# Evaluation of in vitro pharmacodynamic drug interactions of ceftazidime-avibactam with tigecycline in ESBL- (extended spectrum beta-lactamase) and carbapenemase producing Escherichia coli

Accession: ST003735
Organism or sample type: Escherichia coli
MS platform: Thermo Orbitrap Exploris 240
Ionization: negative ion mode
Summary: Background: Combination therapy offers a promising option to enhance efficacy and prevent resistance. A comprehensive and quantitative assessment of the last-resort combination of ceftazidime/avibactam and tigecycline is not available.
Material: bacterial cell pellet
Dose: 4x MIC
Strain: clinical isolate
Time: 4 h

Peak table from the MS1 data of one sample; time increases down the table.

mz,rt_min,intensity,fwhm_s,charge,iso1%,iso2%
61.0182,13.59,2.0e6,6,-,-,-
235.9538,13.59,2.1e5,27,-,-,-
96.9602,13.60,3.9e5,4,-,-,-
61.0182,13.64,1.9e6,5,-,-,-
83.0252,13.64,4.7e5,9,-,-,-
141.0171,13.66,2.1e6,6,-,-,-
313.9313,13.66,2.4e5,23,-,-,-
146.9662,13.67,5.8e5,14,-,-,-
288.9092,13.68,9.0e4,23,-,-,-
179.0384,13.69,1.7e5,17,-,-,-
184.9859,13.72,2.6e5,7,-,-,-
65.0146,13.72,1.9e5,41,-,-,-
61.0182,13.73,1.9e6,2,-,-,-
141.0171,13.77,2.1e6,4,-,-,-
250.9818,13.77,2.5e5,27,-,-,-
232.9249,13.77,1.2e5,24,-,-,-
156.9911,13.78,4.0e5,22,-,-,-
252.9788,13.79,1.0e5,26,-,-,-
286.9122,13.80,2.1e5,23,-,-,-
808.6230,13.83,1.9e5,9,3,106,-
141.0171,13.84,1.9e6,3,-,-,-
158.9393,13.84,2.3e5,19,-,-,-
208.9348,13.86,5.2e5,27,-,-,-
429.0884,13.86,2.1e5,26,-,-,-
106.0412,13.86,1.4e5,3,-,-,-
794.6192,13.86,9.5e4,10,3,121,-
318.1310,13.88,1.5e6,6,1,12,2
340.1132,13.88,1.2e5,6,1,14,-
194.9061,13.89,1.8e6,6,-,-,-
165.0195,13.89,3.3e5,9,-,-,-
61.0182,13.90,2.0e6,7,-,-,-
158.9393,13.92,1.8e5,18,-,-,-
194.9061,13.93,2.3e6,7,-,-,-
274.1411,13.93,3.4e5,5,1,13,-
61.0184,13.95,2.1e6,2,-,-,-
73.0296,13.95,4.7e5,40,-,-,-
449.1062,13.95,1.4e5,10,-,-,-
487.1355,13.96,7.9e4,6,1,27,-
411.1504,13.97,8.6e5,7,1,18,3
191.0200,13.97,5.2e5,6,1,6,-
390.1658,13.97,2.9e5,5,-,-,-
489.0935,13.97,1.6e5,5,1,22,-
801.3250,13.97,1.5e5,5,1,30,-
149.0094,13.97,1.4e5,7,-,-,-
61.0182,13.98,2.2e6,4,-,-,-
133.0144,13.98,1.1e6,25,-,-,-
427.1242,13.98,3.9e5,7,1,20,9
445.0881,13.98,3.0e5,6,1,13,44
779.3425,13.98,1.9e5,5,1,34,-
179.0384,13.98,1.8e5,7,-,-,-
205.0356,13.98,1.6e5,7,1,8,-
433.1322,13.98,1.4e5,10,1,17,-
236.9882,13.98,1.1e5,5,-,-,-
155.0020,13.99,7.8e5,123,-,-,-
469.1203,13.99,6.6e5,4,1,19,4
73.0296,13.99,4.9e5,5,-,-,-
306.0768,13.99,1.9e5,10,1,12,-
89.0245,14.00,4.4e5,62,-,-,-
179.0383,14.01,1.7e5,4,-,-,-
234.9760,14.01,7.9e4,14,-,-,-
505.9887,14.02,6.7e5,11,1,10,4
263.4755,14.03,1.0e5,9,-,-,-
155.0019,14.04,7.1e5,7,-,-,-
426.0228,14.04,1.3e5,13,-,-,-
527.9706,14.04,7.8e4,8,-,-,-
61.0181,14.05,2.0e6,3,-,-,-
83.0252,14.05,5.1e5,23,-,-,-
106.0412,14.05,3.0e5,3,-,-,-
65.0146,14.05,1.8e5,14,-,-,-
235.9538,14.07,2.6e5,13,-,-,-
273.8833,14.07,8.6e4,11,-,-,-
272.8834,14.09,4.5e5,11,-,-,-
288.9091,14.09,9.4e4,11,-,-,-
141.0171,14.10,1.9e6,6,-,-,-
208.9348,14.10,6.1e5,12,-,-,-
313.9312,14.10,2.9e5,12,-,-,-
61.0182,14.12,1.9e6,3,-,-,-
210.9318,14.12,2.3e5,13,-,-,-
402.0116,14.13,1.0e6,8,1,10,2
286.9121,14.13,2.2e5,11,-,-,-
172.9581,14.14,3.7e5,9,-,-,-
423.9936,14.14,1.0e5,8,1,15,-
83.0252,14.15,4.7e5,5,-,-,-
275.0887,14.15,1.6e5,6,1,11,-
155.0020,14.16,7.4e5,15,-,-,-
61.0182,14.19,2.0e6,4,-,-,-
604.0701,14.20,2.0e5,4,1,18,-
620.0536,14.20,1.3e5,7,1,23,-
146.9661,14.21,5.6e5,10,-,-,-
61.0182,14.25,2.0e6,3,-,-,-
160.0826,14.25,9.8e4,14,-,-,-
264.1023,14.26,1.1e5,13,-,-,-
277.1017,14.26,1.1e5,14,-,-,-
261.1278,14.27,3.6e5,16,-,-,-
381.2390,14.27,2.5e5,10,-,-,-
162.0982,14.27,1.9e5,9,-,-,-
359.2570,14.27,1.8e5,7,-,-,-
180.1217,14.27,1.7e5,9,-,-,-
533.3683,14.27,1.6e5,6,-,-,-
569.3448,14.27,1.0e5,8,-,-,-
397.2129,14.27,9.8e4,10,-,-,-
136.0996,14.28,7.0e5,9,-,-,-
178.1214,14.28,5.7e5,9,-,-,-
131.0828,14.28,2.3e5,8,1,7,-
375.2189,14.28,1.3e5,9,-,-,-
141.0171,14.29,1.9e6,8,-,-,-
83.0252,14.29,4.7e5,9,-,-,-
742.0681,14.29,3.4e5,7,1,26,7
539.3884,14.29,1.7e5,7,-,-,-
353.2368,14.29,1.0e5,8,-,-,-
395.2337,14.29,9.7e4,9,-,-,-
61.0182,14.30,2.0e6,6,-,-,-
575.3650,14.30,1.2e5,8,-,-,-
89.0245,14.31,4.0e5,15,-,-,-
237.0833,14.31,1.2e5,18,-,-,-
255.1077,14.31,9.7e4,17,1,14,-
179.1206,14.31,7.7e4,6,-,-,-
65.0146,14.34,2.1e5,24,-,-,-
106.0412,14.34,2.0e5,5,-,-,-
146.9661,14.36,5.8e5,8,-,-,-
141.0171,14.37,1.8e6,3,-,-,-
83.0252,14.41,4.1e5,7,-,-,-
156.9911,14.41,3.6e5,15,-,-,-
61.0182,14.42,2.0e6,13,-,-,-
260.0778,14.43,8.5e4,5,-,-,-
146.9661,14.44,7.5e5,8,-,-,-
156.9911,14.45,3.7e5,4,-,-,-
141.0171,14.46,1.8e6,18,-,-,-
83.0252,14.46,4.5e5,5,-,-,-
444.0566,14.47,8.6e4,25,-,-,-
73.0296,14.52,4.6e5,6,-,-,-
194.9060,14.55,1.6e6,11,-,-,-
155.0020,14.57,7.5e5,13,-,-,-
134.8948,14.58,3.7e5,11,-,-,-
305.0690,14.58,9.2e4,7,2,21,-
611.1446,14.58,7.3e4,7,1,27,-
194.9060,14.59,1.7e6,4,-,-,-
61.0183,14.60,1.9e6,4,-,-,-
78.9591,14.60,2.0e5,7,-,-,-
442.0177,14.61,6.1e5,9,1,11,3
166.9753,14.61,2.4e5,7,-,-,-
83.0252,14.62,4.4e5,18,-,-,-
145.0984,14.63,2.0e6,2,-,-,-
61.0182,14.63,1.9e6,4,-,-,-
146.9661,14.65,8.2e5,3,-,-,-
246.0621,14.65,3.6e5,6,1,8,-
228.0516,14.65,1.4e5,7,-,-,-
314.9307,14.66,1.0e5,44,-,-,-
325.0840,14.67,2.2e5,8,1,11,-
482.9617,14.67,1.7e5,11,-,-,-
160.0826,14.67,9.9e4,9,-,-,-
133.0144,14.68,1.4e6,21,-,-,-
233.1217,14.68,2.8e5,11,-,-,-
232.9249,14.68,2.3e5,44,-,-,-
150.1152,14.68,2.1e5,8,-,-,-
227.1016,14.68,2.1e5,12,-,-,-
154.9476,14.68,1.8e5,26,-,-,-
319.0638,14.68,1.8e5,8,-,-,-
236.0962,14.68,9.9e4,9,-,-,-
209.0772,14.68,9.5e4,12,-,-,-
203.0571,14.68,7.5e4,11,-,-,-
196.9946,14.69,3.4e5,21,1,4,-
249.0956,14.69,1.1e5,9,-,-,-
230.0760,14.69,8.7e4,9,-,-,-
319.2061,14.69,8.3e4,9,-,-,-
320.0478,14.69,7.5e4,16,-,-,-
61.0182,14.70,2.0e6,3,-,-,-
146.9662,14.70,9.3e5,11,-,-,-
172.9581,14.70,8.2e5,12,-,-,-
243.0754,14.70,7.8e4,10,-,-,-
173.9578,14.70,7.6e4,25,1,18,-
146.9662,14.72,9.2e5,3,-,-,-
106.0412,14.72,1.9e5,2,-,-,-
141.0171,14.76,1.6e6,3,-,-,-
61.0182,14.80,1.9e6,4,-,-,-
179.0384,14.81,2.0e5,75,-,-,-
61.0182,14.82,2.0e6,16,-,-,-
194.9061,14.82,1.2e6,11,-,-,-
346.0273,14.82,8.4e4,56,-,-,-
579.0273,14.83,6.3e5,6,1,16,4
289.0102,14.83,1.2e5,6,-,-,-
601.0093,14.83,1.1e5,7,1,21,-
402.9957,14.84,2.0e5,6,1,10,-
134.8949,14.85,2.8e5,4,-,-,-
355.9785,14.86,9.4e4,45,-,-,-
65.0146,14.87,2.1e5,24,-,-,-
106.0412,14.87,2.0e5,2,-,-,-
83.0252,14.92,4.7e5,9,-,-,-
141.0171,14.95,1.7e6,12,-,-,-
66.1855,14.97,8.2e4,3,-,-,-
313.9313,14.99,2.8e5,19,-,-,-
278.0007,14.99,2.5e5,64,-,-,-
286.9122,15.00,2.9e5,19,-,-,-
273.8833,15.01,8.8e4,19,-,-,-
250.9818,15.02,4.1e5,47,1,4,38
61.0182,15.03,2.0e6,5,-,-,-
66.2413,15.03,9.9e4,4,-,-,-
66.1855,15.05,3.0e5,4,-,-,-
288.9092,15.05,1.2e5,38,-,-,-
209.9344,15.06,1.0e5,10,1,17,-
61.0182,15.07,2.1e6,2,-,-,-
208.9348,15.07,8.3e5,13,-,-,-
247.9902,15.07,8.4e4,12,-,-,-
220.9712,15.09,1.9e5,15,-,-,-
112.9374,15.09,1.1e5,6,-,-,-
61.0182,15.10,2.1e6,4,-,-,-
133.0144,15.10,1.6e6,19,1,4,1
66.1855,15.10,6.3e5,4,-,-,-
173.0092,15.10,9.5e4,2,-,-,-
595.6885,15.10,7.7e4,6,-,-,-
129.0195,15.11,4.2e5,2,-,-,-
133.9919,15.11,1.3e5,18,-,-,-
66.2413,15.12,4.1e5,4,-,-,-
306.0768,15.12,2.7e5,9,-,-,-
329.1529,15.12,7.5e4,11,1,29,-
141.0171,15.13,1.7e6,4,-,-,-
155.0020,15.13,8.8e5,24,-,-,-
89.0245,15.13,4.1e5,19,-,-,-
629.1378,15.13,1.1e5,6,-,-,-
135.8950,15.13,9.5e4,11,-,-,-
78.9591,15.13,8.9e4,6,-,-,-
265.1480,15.13,8.5e4,9,-,-,-
655.6423,15.13,8.4e4,9,2,46,-
606.6546,15.14,2.0e6,9,2,53,-
134.8950,15.14,7.3e5,4,-,-,-
73.0296,15.14,5.4e5,43,-,-,-
184.9859,15.14,4.3e5,9,-,-,-
636.6231,15.14,2.7e5,12,2,46,-
236.9881,15.14,2.4e5,6,-,-,-
136.8919,15.14,2.4e5,14,-,-,-
158.9393,15.14,1.7e5,19,-,-,-
88.9881,15.14,7.3e4,5,-,-,-
61.0182,15.15,2.2e6,8,-,-,-
191.0199,15.15,1.3e6,6,1,7,-
66.1855,15.15,9.4e5,5,-,-,-
614.6411,15.15,9.2e5,9,2,52,-
83.0252,15.15,8.1e5,8,1,4,-
617.6454,15.15,5.5e5,12,2,52,-
625.6322,15.15,5.3e5,11,2,50,-
205.0355,15.15,4.4e5,8,1,12,-
633.6191,15.15,1.4e5,9,2,47,-
644.6509,15.15,9.4e4,8,2,39,-
226.9421,15.15,8.6e4,4,-,-,-
645.6260,15.15,7.5e4,4,-,-,-
134.8948,15.16,6.5e5,16,-,-,-
65.0146,15.16,3.8e5,31,-,-,-
644.6100,15.16,1.3e5,12,-,-,-
124.0518,15.16,7.4e4,3,-,-,-
145.0515,15.16,7.4e4,3,-,-,-
647.6142,15.16,7.2e4,10,2,54,-
141.0171,15.18,1.7e6,6,-,-,-
133.0144,15.18,1.7e6,7,-,-,-
129.0195,15.18,6.9e5,6,1,7,-
173.0093,15.18,2.9e5,6,-,-,-
85.0296,15.18,2.5e5,7,-,-,-
628.6364,15.18,2.0e5,12,1,19,-
115.0039,15.18,7.6e4,50,-,-,-
196.9026,15.18,7.3e4,14,-,-,-
222.9682,15.19,7.2e4,17,-,-,-
165.0195,15.20,3.8e5,24,-,-,-
208.9348,15.21,9.0e5,39,-,-,-
116.9287,15.21,5.5e5,48,-,-,-
844.7228,15.21,1.4e5,7,2,67,-
61.0182,15.25,1.9e6,4,-,-,-
146.9662,15.29,5.4e5,29,-,-,-
127.0015,15.29,1.7e5,183,-,-,-
156.9911,15.30,3.8e5,17,-,-,-
106.0412,15.33,1.9e5,8,-,-,-
61.0182,15.34,1.8e6,6,-,-,-
119.0172,15.37,2.4e5,29,-,-,-
61.0182,15.39,1.9e6,11,-,-,-
83.0252,15.39,4.4e5,4,-,-,-
161.8943,15.45,8.4e4,13,-,-,-
164.8957,15.45,7.9e4,13,-,-,-
237.8714,15.46,1.6e5,16,-,-,-
159.8941,15.46,1.1e5,13,-,-,-
156.8951,15.46,1.0e5,14,-,-,-
155.0020,15.47,8.4e5,31,-,-,-
234.8724,15.47,1.6e5,15,-,-,-
239.8717,15.47,9.6e4,16,-,-,-
238.8703,15.48,1.9e5,14,-,-,-
236.8707,15.48,9.6e4,15,-,-,-
240.8710,15.49,2.4e5,16,-,-,-
162.8937,15.49,1.8e5,15,-,-,-
160.8930,15.49,1.3e5,15,-,-,-
242.8730,15.49,1.0e5,17,-,-,-
560.1451,15.51,2.7e5,7,2,39,-
65.0146,15.51,2.0e5,29,-,-,-
133.0144,15.53,6.0e5,4,-,-,-
60.0174,15.54,2.3e6,3,-,-,-
61.0182,15.54,1.9e6,2,-,-,-
61.0182,15.57,1.9e6,8,-,-,-
73.0296,15.57,4.6e5,6,-,-,-
141.0171,15.58,1.7e6,6,-,-,-
194.9060,15.61,1.7e6,21,-,-,-
481.9777,15.62,1.5e5,12,1,11,-
60.0174,15.63,2.3e6,4,-,-,-
61.0183,15.63,1.8e6,3,-,-,-
106.0412,15.67,2.2e5,2,-,-,-
194.9060,15.69,1.7e6,6,-,-,-
141.0171,15.69,1.7e6,6,-,-,-
60.0189,15.69,8.8e4,12,-,-,-
133.0144,15.70,8.0e5,11,-,-,-
432.5591,15.72,5.3e5,18,2,28,-
382.5512,15.73,3.1e5,28,2,26,-
194.9060,15.74,1.9e6,6,-,-,-
61.0182,15.74,1.8e6,3,-,-,-
83.0252,15.74,4.5e5,4,-,-,-
524.6267,15.76,4.2e5,6,2,42,-
61.0182,15.77,1.9e6,3,-,-,-
61.0183,15.79,1.9e6,3,-,-,-
61.0181,15.80,1.8e6,3,-,-,-
83.0252,15.80,4.3e5,2,-,-,-
141.0171,15.81,1.7e6,7,-,-,-
278.0007,15.82,2.7e5,165,-,-,-
668.1651,15.82,1.2e5,6,3,79,-
194.9060,15.83,1.9e6,11,-,-,-
250.9818,15.83,5.1e5,163,-,-,-
252.9788,15.84,1.9e5,163,-,-,-
156.9911,15.85,3.5e5,33,1,5,-
61.0181,15.86,1.9e6,11,-,-,-
141.0171,15.86,1.7e6,3,-,-,-
355.9785,15.87,1.3e5,171,-,-,-
83.0251,15.89,4.6e5,7,-,-,-
116.9287,15.93,5.6e5,4,-,-,-
156.9910,15.93,3.6e5,7,-,-,-
141.0171,15.94,1.7e6,4,-,-,-
61.0183,15.97,1.8e6,3,-,-,-
155.0019,15.97,8.2e5,3,-,-,-
65.0146,15.98,1.9e5,5,-,-,-
121.0297,15.98,1.4e5,255,-,-,-
61.0181,15.99,1.8e6,3,-,-,-
141.0171,16.02,1.7e6,23,-,-,-
83.0251,16.04,4.3e5,2,-,-,-
83.0252,16.05,5.0e5,9,-,-,-
89.0245,16.06,4.7e5,60,-,-,-
65.0146,16.08,1.8e5,6,-,-,-
156.9911,16.10,3.3e5,79,-,-,-
165.0195,16.15,3.8e5,59,-,-,-
83.0252,16.19,4.4e5,4,-,-,-
61.0182,16.20,1.8e6,4,-,-,-
338.9893,16.20,9.0e4,11,-,-,-
61.0182,16.26,1.9e6,6,-,-,-
116.9287,16.27,6.3e5,16,-,-,-
61.0181,16.29,1.8e6,4,-,-,-
287.9118,16.29,8.3e4,159,1,13,46
89.0245,16.31,4.7e5,30,-,-,-
65.0146,16.31,1.7e5,11,-,-,-
134.8948,16.32,2.7e5,34,-,-,-
535.0849,16.32,1.0e5,22,1,18,-
60.0173,16.34,2.3e6,2,-,-,-
364.8900,16.34,8.0e4,113,-,-,-
288.9092,16.36,2.2e5,164,-,-,-
133.0144,16.37,1.3e6,92,-,-,-
134.8949,16.37,2.5e5,3,-,-,-
68.0143,16.37,1.4e5,182,-,-,-
116.9287,16.38,6.7e5,7,-,-,-
210.9319,16.38,3.9e5,197,-,-,-
205.0356,16.40,1.3e5,41,-,-,-
60.0174,16.41,2.3e6,2,1,2,-
83.0252,16.43,5.0e5,16,-,-,-
286.9122,16.44,5.3e5,170,-,-,-
391.9091,16.45,9.4e4,148,-,-,-
61.0182,16.46,1.9e6,4,-,-,-
208.9348,16.46,1.0e6,160,-,-,-
191.0200,16.46,2.5e5,75,-,-,-
328.9593,16.46,1.1e5,153,-,-,-
116.9287,16.47,7.1e5,5,-,-,-
134.8949,16.47,2.6e5,11,-,-,-
141.0171,16.49,1.4e6,17,-,-,-
61.0182,16.54,1.9e6,10,-,-,-
116.9287,16.55,7.6e5,9,-,-,-
106.0412,16.58,3.5e5,4,-,-,-
65.0146,16.58,2.8e5,6,1,5,-
209.9344,16.60,1.0e5,176,-,-,-
61.0182,16.62,1.8e6,3,-,-,-
60.0173,16.67,2.3e6,6,1,2,-
116.9287,16.68,8.3e5,3,-,-,-
141.0171,16.69,1.4e6,16,-,-,-
61.0182,16.71,1.9e6,4,-,-,-
313.9313,16.71,4.4e5,183,-,-,-
116.9287,16.72,8.8e5,7,-,-,-
273.8833,16.72,1.5e5,81,-,-,-
196.9028,16.72,7.6e4,64,1,23,-
272.8835,16.74,7.9e5,110,-,-,-
350.8612,16.74,1.3e5,66,1,29,-
61.0182,16.75,1.9e6,5,-,-,-
73.0296,16.78,4.5e5,18,-,-,-
179.0384,16.78,1.9e5,44,-,-,-
83.0252,16.79,5.9e5,15,-,-,-
61.0182,16.80,1.7e6,2,-,-,-
89.0245,16.81,4.4e5,18,-,-,-
116.9287,16.83,8.4e5,4,-,-,-
61.0182,16.86,1.8e6,4,-,-,-
68.0143,16.87,1.4e5,8,-,-,-
256.9614,16.88,7.6e4,162,-,-,-
116.9287,16.89,8.2e5,19,-,-,-
134.8949,16.89,2.5e5,24,-,-,-
65.0146,16.90,2.6e5,17,-,-,-
314.9307,16.90,1.6e5,177,-,-,-
